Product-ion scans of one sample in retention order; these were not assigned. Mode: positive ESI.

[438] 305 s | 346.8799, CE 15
small peaks at m/z 130.049, 119.033, 137.067, 147.107, 165.013, 119.037, 151.944, 196.089, 156.076, 334.658, 195.041, 144.068, 114.054, 182.045, 250.094.
big peaks at m/z 136.061.

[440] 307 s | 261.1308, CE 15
small peaks at m/z 158.059, 142.052, 247.908, 152.106, 132.101, 151.926, 136.929, 202.041, 118.921, 207.869, 172.887, 134.060, 169.084, 184.967, 185.105, 218.234, 131.068, 172.813, 189.085, 132.906, 110.070.
big peaks at m/z 261.131.

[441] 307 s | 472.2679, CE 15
big peaks at m/z 129.104, 387.220, 454.516, 325.104, 364.667, 304.076, 222.127, 136.074, 454.540, 130.107, 253.096, 295.073, 306.148, 199.118, 174.075, 341.154, 127.089, 404.787, 224.917, 282.861, 396.203, 207.003.

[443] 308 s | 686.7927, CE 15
mid-size peaks at m/z 451.926, 686.796, 417.023, 649.238, 588.170, 618.785, 679.829, 347.160, 414.198, 559.105, 681.352, 670.939, 211.014, 680.020, 261.133.
big peaks at m/z 614.722, 508.734, 683.294, 576.753, 661.492, 647.867, 636.913.

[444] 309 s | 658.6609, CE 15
mid-size peaks at m/z 647.358, 616.252, 539.674, 642.299, 607.281, 129.101, 606.352, 638.827, 136.076, 484.567, 606.784, 654.792, 628.217, 580.269, 235.108, 606.341, 226.158, 518.775, 563.542, 622.295, 630.013.
big peaks at m/z 658.666.

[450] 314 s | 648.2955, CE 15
small peaks at m/z 487.224, 347.169, 303.150, 586.252, 155.115, 291.144, 450.198, 303.140, 348.167, 606.275, 494.116, 595.328, 604.706, 639.244, 444.120, 605.274, 631.328, 129.103, 608.625.
mid-size peaks at m/z 604.266, 574.255.
big peaks at m/z 648.293.

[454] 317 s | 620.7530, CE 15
mid-size peaks at m/z 216.114, 569.249, 600.266, 163.061, 464.209, 555.292, 566.993, 613.290, 464.186, 324.143, 612.048, 419.280, 615.308, 475.034.
big peaks at m/z 129.103, 112.075, 565.604, 581.684, 594.265, 195.116, 369.212, 410.129.

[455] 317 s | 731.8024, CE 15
small peaks at m/z 110.072, 687.300, 724.302, 674.299, 136.076, 687.793, 675.287, 479.213, 724.668, 725.803, 723.269, 689.328, 647.734, 726.713, 609.001, 656.592.
mid-size peaks at m/z 723.795, 723.290, 674.784, 723.781, 695.320.
big peaks at m/z 731.806.

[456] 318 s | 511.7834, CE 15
mid-size peaks at m/z 196.107, 266.150, 111.077.
big peaks at m/z 326.873, 155.081, 494.930, 197.104, 115.088, 454.512, 400.254, 129.101, 140.964, 396.260, 503.225, 131.081, 234.130, 335.956, 497.351, 197.136, 422.194, 503.744, 130.102.

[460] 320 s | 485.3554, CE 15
mid-size peaks at m/z 136.061, 110.072, 102.091, 302.191, 222.098, 391.187, 154.051, 209.100, 334.682, 374.150, 348.075, 370.251, 411.035, 483.512, 332.104, 183.123, 465.235, 341.144, 432.706, 393.240, 236.075.
big peaks at m/z 485.353.

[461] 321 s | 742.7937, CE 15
small peaks at m/z 665.252.
mid-size peaks at m/z 685.280, 725.771, 734.274, 734.773, 685.790, 664.263, 707.981, 439.287, 693.344, 612.952, 662.512, 686.779, 721.723, 568.634, 713.545, 706.336, 718.903, 629.774, 594.557, 726.759.
big peaks at m/z 742.790.

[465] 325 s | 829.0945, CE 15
small peaks at m/z 797.005, 765.282, 760.329, 110.071, 628.273, 585.318, 747.354, 791.323, 677.122, 571.316, 823.408, 567.115, 786.389, 815.429, 630.615, 732.888, 790.029, 323.172.
mid-size peaks at m/z 824.082, 483.065, 129.103.
big peaks at m/z 829.097.

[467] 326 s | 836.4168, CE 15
mid-size peaks at m/z 831.071, 825.065, 832.340, 830.744, 679.347, 536.760, 752.390, 825.406, 571.045, 784.881, 805.325, 520.663, 567.782, 830.562, 462.253, 794.067, 824.867, 706.998, 713.352.
big peaks at m/z 836.420, 830.407, 673.284.

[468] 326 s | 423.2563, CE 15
mid-size peaks at m/z 129.103, 134.072, 155.122, 178.000, 322.662, 278.749, 227.099, 335.176, 326.175.
big peaks at m/z 120.081, 392.183, 149.098, 257.102, 326.675, 250.113, 207.113, 110.070, 366.126, 257.108, 195.117, 187.149, 264.922.

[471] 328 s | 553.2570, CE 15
mid-size peaks at m/z 495.199, 534.749, 270.271, 456.766, 241.119, 427.227, 150.068, 538.778, 357.054.
big peaks at m/z 390.248, 520.227, 497.218, 510.275, 424.725, 213.081, 532.254, 110.070, 484.971, 157.105, 510.502, 479.833, 487.212.

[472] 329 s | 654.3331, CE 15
big peaks at m/z 645.944, 585.307, 129.102, 642.353, 360.423, 581.293, 589.985, 208.106, 648.337, 648.823, 564.255, 636.009, 632.459, 496.249, 643.307, 275.068, 643.605, 651.810, 472.228, 531.933, 136.075, 186.098.

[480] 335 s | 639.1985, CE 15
mid-size peaks at m/z 378.219, 464.246, 617.620, 623.328, 612.985, 607.593.
big peaks at m/z 129.102, 472.170, 200.108, 584.611, 590.288, 569.266, 516.626, 582.678, 617.764, 596.271, 613.307, 290.180, 476.746, 564.283, 570.037, 635.652.

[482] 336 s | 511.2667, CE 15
mid-size peaks at m/z 137.161, 167.182, 217.116, 430.238, 148.079, 311.943, 209.102, 167.041.
big peaks at m/z 120.080, 511.261, 294.146, 489.741, 460.775, 245.130, 130.049, 112.088, 255.106, 172.988, 467.167, 426.237, 225.181, 197.057.

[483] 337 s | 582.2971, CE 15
mid-size peaks at m/z 207.074, 498.221, 491.251, 520.248, 157.098, 547.249, 361.229.
big peaks at m/z 129.104, 187.106, 110.070, 436.189, 510.932, 284.159, 559.250, 422.728, 129.099, 352.204, 520.323, 573.251, 475.337, 510.591, 526.270.

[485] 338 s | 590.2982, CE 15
mid-size peaks at m/z 527.785, 507.251, 553.293, 435.992, 578.599, 183.146, 567.930, 590.299, 240.095, 452.742, 111.094.
big peaks at m/z 129.103, 235.119, 571.285, 240.135, 579.031, 110.070, 488.232, 416.190, 465.000, 507.696, 560.877.

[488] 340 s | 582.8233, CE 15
mid-size peaks at m/z 563.549, 518.773, 115.889, 544.787, 284.157, 280.720, 396.193, 424.708, 574.376, 444.231, 305.676, 517.270, 184.104, 171.029, 535.506, 565.277, 129.994.
big peaks at m/z 582.825, 518.784, 519.278, 129.105, 157.097.

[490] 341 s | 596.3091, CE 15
big peaks at m/z 129.103, 469.258, 136.062, 136.074, 518.263, 325.197, 126.054, 110.071, 547.733, 462.536, 590.617, 551.281, 254.123, 493.559, 562.780, 280.162, 296.050, 568.266, 155.082, 232.136, 563.239, 401.712.

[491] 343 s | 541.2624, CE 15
mid-size peaks at m/z 226.121, 405.192, 259.121.
big peaks at m/z 141.102, 136.061, 155.117, 341.182, 463.710, 501.726, 340.145, 382.223, 110.068, 345.676, 247.104, 448.741, 425.233, 502.500, 268.173, 139.050, 128.088, 520.252, 527.588.

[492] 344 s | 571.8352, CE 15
mid-size peaks at m/z 527.307, 171.135, 129.102, 524.753, 213.087, 216.098, 555.277, 434.670, 218.080, 400.122, 553.262, 226.118, 384.192.
big peaks at m/z 110.072, 471.293, 280.167, 493.234, 290.089, 538.780, 352.996, 532.716, 119.022.

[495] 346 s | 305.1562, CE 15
small peaks at m/z 200.116, 143.050, 219.159, 179.046, 171.077, 242.199, 199.073, 227.883, 257.022, 136.009, 209.871, 258.895, 219.126, 107.058, 190.119, 134.896, 167.105, 170.095, 194.125, 133.084, 264.894.
big peaks at m/z 305.156.

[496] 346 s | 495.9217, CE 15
small peaks at m/z 155.083, 437.160, 416.857, 467.670, 181.063, 320.121, 177.033, 195.041, 470.715, 102.037, 388.074, 275.890, 246.078, 307.055, 356.680.
mid-size peaks at m/z 130.051, 183.114, 184.073, 394.885, 482.260, 210.098.
big peaks at m/z 136.062.

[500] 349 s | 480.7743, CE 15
mid-size peaks at m/z 139.033, 253.166, 211.155, 472.270, 399.233, 198.111, 168.106, 227.016, 340.384, 170.116, 381.045, 472.762, 175.804, 181.848, 452.710, 312.666, 115.090, 211.104.
big peaks at m/z 129.102, 471.764, 120.082, 319.210.

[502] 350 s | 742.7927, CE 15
small peaks at m/z 689.769, 725.771, 676.764, 677.258, 720.804, 725.789, 689.695, 722.287, 727.328, 636.243, 690.279, 649.334, 725.268, 734.301.
mid-size peaks at m/z 685.286, 685.775, 677.762, 734.285, 733.788, 734.776.
big peaks at m/z 742.789, 742.801.

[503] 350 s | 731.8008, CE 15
mid-size peaks at m/z 723.791, 723.291, 674.786, 723.773, 712.150, 724.804, 702.258, 722.810, 723.274, 687.293, 214.120, 619.770, 639.847, 628.590, 668.248, 696.680, 728.368, 489.688, 214.090, 494.065, 649.259.
big peaks at m/z 731.802.

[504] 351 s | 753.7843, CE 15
mid-size peaks at m/z 744.772, 713.315, 743.296, 747.272, 750.056, 749.601, 102.053, 670.496, 688.266, 724.841, 565.755, 262.080, 432.156, 534.889, 676.361, 740.688, 363.176, 478.189, 588.820, 624.222.
big peaks at m/z 753.791, 753.776.

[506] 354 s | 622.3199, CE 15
mid-size peaks at m/z 139.089, 140.071, 130.051, 240.135, 187.146, 618.315, 183.149, 102.057, 590.498, 618.559, 240.100, 110.069, 226.116, 313.186, 555.294, 576.568, 622.325, 345.173, 203.103, 254.118, 495.116.
big peaks at m/z 129.101.

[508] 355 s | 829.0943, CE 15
small peaks at m/z 226.971, 812.382, 826.729, 764.346, 129.103, 814.355, 461.081, 538.291, 781.402, 823.098, 677.346, 571.299, 827.007, 694.554, 466.062, 814.300, 424.222, 775.749.
mid-size peaks at m/z 484.065, 585.310.
big peaks at m/z 483.062, 829.091.

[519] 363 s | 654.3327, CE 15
mid-size peaks at m/z 645.683, 609.282, 626.809, 457.256, 625.311, 647.987, 480.244, 586.815, 648.793, 212.099, 464.385, 458.236, 567.100, 622.762, 240.130, 248.091, 308.030, 641.289, 527.232, 363.053.
big peaks at m/z 129.104, 654.332.

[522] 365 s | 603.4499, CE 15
big peaks at m/z 568.228, 464.777, 129.103, 251.118, 120.081, 574.254, 533.785, 167.079, 560.730, 286.104, 572.765, 223.073, 584.276, 505.287, 226.096, 517.663, 262.811, 435.992, 580.557, 288.166, 199.123, 342.127.

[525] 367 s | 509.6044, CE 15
big peaks at m/z 129.103, 412.989, 136.063, 183.150, 136.077, 323.674, 203.156, 185.035, 363.684, 458.258, 195.111, 375.735, 197.127, 504.196, 225.100, 257.186, 243.972, 468.203, 489.693, 177.103, 213.043, 297.194.

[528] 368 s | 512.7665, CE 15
mid-size peaks at m/z 147.002, 110.070, 217.118, 352.022, 102.054, 195.076.
big peaks at m/z 129.103, 181.094, 508.789, 195.114, 183.116, 463.009, 470.008, 448.521, 420.726, 456.503, 268.010, 469.996, 197.068, 251.153, 136.063, 253.741.

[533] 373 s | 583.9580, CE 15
mid-size peaks at m/z 563.715, 565.906, 136.062, 191.042, 480.218, 537.290, 562.373, 430.156, 472.701, 139.087, 580.564, 463.910, 564.846, 173.095.
big peaks at m/z 129.102, 451.712, 500.712, 110.072, 507.246, 551.649, 570.962, 579.266.

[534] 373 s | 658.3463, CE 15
big peaks at m/z 511.329, 586.323, 648.852, 127.087, 199.111, 139.086, 627.100, 637.746, 490.174, 634.590, 601.946, 645.952, 249.095, 609.833, 468.933, 647.346, 606.283, 614.991, 632.681, 414.066, 130.049, 479.191.

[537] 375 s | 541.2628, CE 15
mid-size peaks at m/z 523.770, 211.120, 497.604, 353.011, 157.110, 320.752, 479.264, 488.218, 500.232, 534.764, 137.084, 231.990, 227.103.
big peaks at m/z 541.262, 195.110, 171.834, 376.969, 136.060, 445.168, 501.465, 357.178, 322.194.

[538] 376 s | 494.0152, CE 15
small peaks at m/z 110.072, 129.106, 437.144, 114.034, 323.044, 419.109, 136.932, 126.035, 185.041, 292.089, 167.090, 169.097, 324.116, 457.743, 164.112, 147.059, 314.194, 284.155.
mid-size peaks at m/z 261.126, 137.065, 119.035.
big peaks at m/z 136.061.

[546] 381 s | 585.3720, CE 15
mid-size peaks at m/z 102.095, 129.103, 436.894, 101.071, 140.082, 512.612, 143.119, 406.167, 546.609, 543.212, 367.733, 514.197, 550.275, 563.606, 500.926, 556.953, 309.158, 352.194, 439.190, 563.659, 304.177.
big peaks at m/z 585.372.

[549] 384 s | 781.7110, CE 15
small peaks at m/z 687.335, 744.809, 760.863, 771.707, 776.365, 779.940, 674.323, 716.299, 761.350, 762.696, 562.742, 773.796, 683.647, 772.350, 730.335, 772.383.
mid-size peaks at m/z 776.036, 776.709, 653.338, 772.048, 774.005.
big peaks at m/z 781.707.

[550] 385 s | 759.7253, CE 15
big peaks at m/z 101.072, 141.103, 172.109, 743.917, 209.092, 644.120, 737.809, 745.347, 737.882, 716.332, 708.357, 694.879, 129.103, 503.257, 633.556, 655.256, 689.809, 173.090, 679.020, 672.872, 757.896, 169.095.

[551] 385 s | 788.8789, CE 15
mid-size peaks at m/z 788.887, 780.682, 780.026, 785.885, 780.707, 783.367, 708.833, 679.322, 746.075, 566.307, 759.555, 254.143, 368.193, 282.020, 764.094, 441.102.
big peaks at m/z 779.382, 779.361, 779.031, 779.704, 779.046, 780.045.

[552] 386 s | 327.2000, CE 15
big peaks at m/z 171.856, 110.070, 227.883, 185.090, 250.092, 301.104, 266.835, 227.874, 170.912, 209.871, 281.076, 193.106, 136.075, 323.086, 137.075, 176.995, 251.121, 129.102, 310.956, 123.016, 284.796, 301.070.

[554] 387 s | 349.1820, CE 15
small peaks at m/z 136.061.
big peaks at m/z 349.182.

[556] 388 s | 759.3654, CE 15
big peaks at m/z 638.718, 703.122, 637.335, 648.721, 756.170, 605.733, 757.281, 283.135, 627.669, 568.742, 167.119, 127.851, 719.820, 709.369, 701.294, 727.152, 628.328, 732.250, 159.075, 672.851, 240.134, 686.332.

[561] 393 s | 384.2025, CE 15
big peaks at m/z 349.110, 181.060, 112.086, 248.090, 183.149, 112.065, 243.142, 355.949, 311.213, 255.825, 244.094, 235.049, 138.126, 271.184, 362.013, 174.093, 183.163, 199.043, 307.677, 174.914, 249.096, 156.077.

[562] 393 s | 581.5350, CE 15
mid-size peaks at m/z 566.208, 159.093, 548.268, 213.116, 580.016, 233.074, 478.668, 552.279, 575.251, 381.185, 513.888, 312.168, 136.063, 510.272, 575.759, 438.127.
big peaks at m/z 129.104, 574.748, 481.261, 525.904, 264.134, 529.892.

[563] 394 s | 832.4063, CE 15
mid-size peaks at m/z 779.703, 483.291, 776.659, 764.152, 622.440, 787.048, 629.972, 732.276, 794.387, 823.885, 828.352, 441.215, 129.103, 802.406, 822.064, 654.562, 723.019, 725.034, 777.915.
big peaks at m/z 832.404, 724.556, 810.018.

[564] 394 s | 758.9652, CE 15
mid-size peaks at m/z 696.334, 169.096, 708.388, 717.240, 709.376, 708.883, 237.131, 209.093, 316.113, 521.276, 563.795, 544.781, 752.566, 542.272, 627.726, 714.866, 720.961, 734.036, 725.381, 757.395.
big peaks at m/z 173.093, 283.139.

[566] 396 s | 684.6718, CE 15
mid-size peaks at m/z 646.689, 646.360, 586.325, 652.338, 136.075, 682.070, 129.105, 649.807, 632.010, 245.094, 659.360, 572.785, 586.267, 593.990, 626.660, 606.712, 597.270, 678.291, 529.280, 266.149, 632.346.
big peaks at m/z 646.346.

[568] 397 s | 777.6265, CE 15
big peaks at m/z 745.633, 701.613, 758.712, 584.051, 678.740, 660.867, 773.872, 724.015, 777.616, 536.266, 280.841, 316.114, 746.551, 120.081, 768.377, 517.611, 757.363, 169.136, 754.359, 659.281, 286.104, 488.760.

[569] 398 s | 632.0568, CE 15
big peaks at m/z 608.317, 603.564, 252.045, 603.293, 199.106, 167.085, 543.297, 574.289, 492.279, 132.080, 495.232, 513.281, 431.224, 542.188, 537.840, 615.294, 543.423, 605.722, 443.167, 612.297, 218.061, 126.055.

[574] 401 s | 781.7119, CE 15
mid-size peaks at m/z 776.714, 776.375, 775.715, 776.027, 753.861, 761.358, 772.847, 129.101, 778.958, 707.612, 713.626, 510.895, 760.090, 779.904, 778.063, 742.265, 595.816, 744.953, 160.080, 759.514.
big peaks at m/z 781.718, 781.700.

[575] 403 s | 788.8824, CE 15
mid-size peaks at m/z 779.692, 780.034, 779.359, 779.709, 717.339, 441.112, 669.712, 697.009, 780.050, 662.331, 197.125, 749.637, 767.806, 670.859, 686.325, 300.151, 349.071.
big peaks at m/z 788.883, 779.048, 779.379, 129.101, 136.062.

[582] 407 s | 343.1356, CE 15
mid-size peaks at m/z 243.098, 132.994, 137.060, 112.042.
big peaks at m/z 120.082, 288.134, 221.777, 136.063, 130.089, 153.070, 264.930, 167.105, 126.025, 189.869, 172.108, 238.256, 260.198, 268.113, 116.070, 204.895, 294.076, 298.019.

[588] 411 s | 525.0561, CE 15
mid-size peaks at m/z 153.103, 472.682, 110.070, 291.140, 475.764, 197.128, 501.946, 461.715, 388.683, 186.076, 141.102, 131.998, 130.049, 349.914, 173.002, 511.941, 297.177, 480.220, 483.728, 382.187.
big peaks at m/z 136.062, 129.104.

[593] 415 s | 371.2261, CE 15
mid-size peaks at m/z 152.000, 170.060, 367.245, 297.845.
big peaks at m/z 129.104, 132.080, 127.085, 156.102, 136.076, 138.093, 133.084, 270.196, 150.090, 210.090, 173.126, 231.864, 259.083, 115.087, 211.157, 136.061, 337.254, 265.160.

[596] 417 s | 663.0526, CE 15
mid-size peaks at m/z 638.520, 437.148, 659.846, 663.043, 633.316, 659.350, 155.082, 615.651, 130.051, 640.661, 566.189, 654.669, 582.186, 659.581, 658.744, 136.076, 659.112.
big peaks at m/z 129.102, 658.827, 658.937, 120.083, 659.138.

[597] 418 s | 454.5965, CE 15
mid-size peaks at m/z 407.407, 414.232, 373.683, 327.137, 216.050, 415.334, 304.838, 166.051, 420.206, 110.095, 362.218, 240.129, 332.676, 435.212, 304.794, 418.219, 424.972.
big peaks at m/z 129.103, 110.070, 120.083, 442.655, 136.072.

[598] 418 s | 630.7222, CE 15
mid-size peaks at m/z 239.118, 499.262, 627.501, 610.157, 603.036, 627.923, 592.302, 110.072, 104.053.
big peaks at m/z 630.715, 627.524, 627.724, 129.103, 592.317, 628.325, 570.499, 570.782, 589.512, 627.318, 628.119, 592.914, 141.065.

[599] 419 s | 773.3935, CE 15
mid-size peaks at m/z 730.358, 763.395, 756.378, 739.390, 569.533, 761.623, 769.392, 742.194, 754.895, 760.678, 674.461, 760.790, 183.152, 750.251, 167.081, 689.573, 771.425, 672.372, 753.358, 710.355, 129.103.
big peaks at m/z 773.391.

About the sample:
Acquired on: Waters SYNAPT G2-S
